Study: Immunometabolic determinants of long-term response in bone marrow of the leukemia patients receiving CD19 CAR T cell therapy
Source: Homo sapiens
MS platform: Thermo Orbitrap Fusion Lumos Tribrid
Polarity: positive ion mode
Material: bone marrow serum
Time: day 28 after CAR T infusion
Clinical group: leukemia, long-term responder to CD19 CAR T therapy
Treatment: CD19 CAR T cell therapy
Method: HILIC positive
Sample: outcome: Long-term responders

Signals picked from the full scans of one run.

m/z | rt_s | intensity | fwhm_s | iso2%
123.0403 | 597 | 5.1e5 | 7 | -
279.0500 | 597 | 3.5e5 | 19 | -
80.1310 | 599 | 7.1e5 | 43 | -
196.0040 | 599 | 4.1e5 | 48 | -
141.9834 | 599 | 3.5e5 | 48 | -
125.0277 | 600 | 1.8e5 | 4 | -
154.9774 | 601 | 8.4e5 | 53 | -
202.0001 | 601 | 2.3e5 | 56 | -
297.9863 | 601 | 1.9e5 | 20 | -
125.1073 | 602 | 5.6e5 | 6 | -
126.1365 | 604 | 1.0e6 | 19 | -
74.0964 | 604 | 6.8e5 | 133 | -
106.0862 | 605 | 3.9e5 | 21 | -
125.1073 | 608 | 5.4e5 | 7 | -
106.0863 | 610 | 3.6e5 | 68 | -
126.0913 | 610 | 3.4e5 | 51 | -
125.1073 | 612 | 4.8e5 | 3 | -
141.0052 | 613 | 3.1e5 | 3 | -
158.0125 | 614 | 1.7e6 | 32 | -
171.0628 | 616 | 1.6e5 | 21 | -
98.9753 | 617 | 5.9e5 | 32 | -
126.1365 | 619 | 9.8e5 | 4 | -
126.1365 | 623 | 9.6e5 | 4 | -
118.0863 | 625 | 3.6e5 | 7 | -
151.0965 | 625 | 1.6e6 | 85 | -
126.1365 | 626 | 9.4e5 | 2 | -
125.1074 | 626 | 6.3e5 | 13 | -
122.0812 | 627 | 2.0e5 | 5 | -
126.1365 | 629 | 9.5e5 | 4 | -
104.9923 | 630 | 7.4e5 | 50 | -
125.1073 | 631 | 6.2e5 | 6 | -
279.0935 | 631 | 4.5e5 | 7 | -
141.9834 | 631 | 4.2e5 | 73 | -
202.9942 | 631 | 3.1e5 | 113 | -
157.9747 | 632 | 1.6e6 | 102 | -
139.9880 | 632 | 1.1e6 | 60 | -
159.9701 | 632 | 6.4e5 | 107 | -
280.9544 | 632 | 4.6e5 | 78 | -
175.9853 | 632 | 3.8e5 | 129 | -
123.0553 | 632 | 1.9e5 | 123 | -
198.9513 | 634 | 3.2e5 | 92 | -
125.1073 | 635 | 5.8e5 | 2 | -
175.0013 | 635 | 3.0e5 | 102 | -
126.1365 | 635 | 9.4e5 | 5 | -
126.1365 | 638 | 9.6e5 | 10 | -
186.9954 | 638 | 3.0e5 | 122 | -
80.1310 | 641 | 6.7e5 | 32 | -
125.1074 | 642 | 6.4e5 | 8 | -
204.9948 | 647 | 3.0e5 | 64 | -
97.9913 | 648 | 6.8e5 | 11 | -
165.9654 | 648 | 3.0e5 | 63 | -
126.1365 | 648 | 9.6e5 | 6 | -
140.0068 | 649 | 1.6e5 | 15 | -
149.0234 | 650 | 1.9e5 | 129 | -
163.9685 | 651 | 5.3e5 | 62 | -
141.0052 | 651 | 5.7e5 | 13 | -
167.9642 | 651 | 2.2e5 | 54 | -
206.9920 | 652 | 1.6e5 | 28 | -
126.1365 | 654 | 8.9e5 | 2 | -
356.9405 | 654 | 2.4e5 | 50 | -
139.9881 | 655 | 7.9e5 | 19 | -
315.9641 | 655 | 4.4e5 | 51 | -
237.9789 | 655 | 1.9e5 | 67 | -
125.1074 | 656 | 7.0e5 | 15 | -
139.0180 | 657 | 3.5e5 | 56 | -
141.0052 | 657 | 6.2e5 | 8 | -
218.9844 | 657 | 2.7e5 | 73 | -
201.0264 | 657 | 2.5e5 | 57 | -
126.1365 | 660 | 9.3e5 | 15 | -
140.0079 | 660 | 1.7e5 | 9 | -
125.1074 | 660 | 7.1e5 | 11 | -
317.9594 | 662 | 1.9e5 | 47 | -
218.0337 | 663 | 2.4e5 | 54 | -
143.9948 | 663 | 3.5e5 | 56 | -
112.9784 | 663 | 3.5e5 | 51 | -
274.9753 | 663 | 2.9e5 | 39 | -
182.0319 | 664 | 5.3e5 | 63 | -
154.0051 | 664 | 2.8e5 | 54 | -
371.3156 | 664 | 2.5e5 | 164 | -
159.0078 | 664 | 1.6e5 | 64 | -
163.1329 | 664 | 1.6e5 | 150 | -
298.9948 | 666 | 1.9e5 | 39 | -
185.0215 | 666 | 2.0e5 | 59 | -
177.0072 | 666 | 1.8e5 | 47 | -
98.9753 | 668 | 1.1e6 | 55 | -
256.9646 | 668 | 8.3e5 | 42 | -
158.9965 | 668 | 4.4e5 | 55 | -
199.0391 | 668 | 3.2e5 | 62 | -
222.0052 | 668 | 3.0e5 | 58 | -
316.0019 | 668 | 2.4e5 | 38 | -
338.9677 | 669 | 1.1e6 | 45 | -
97.9914 | 669 | 8.1e5 | 38 | -
198.9893 | 669 | 3.4e5 | 62 | -
420.9709 | 669 | 2.4e5 | 44 | -
158.9725 | 669 | 2.2e5 | 67 | -
313.9638 | 669 | 3.0e5 | 67 | -
218.9344 | 669 | 1.6e5 | 66 | -
140.0087 | 670 | 1.6e5 | 5 | -
262.9817 | 671 | 1.3e6 | 69 | -
126.0914 | 671 | 4.3e5 | 111 | -
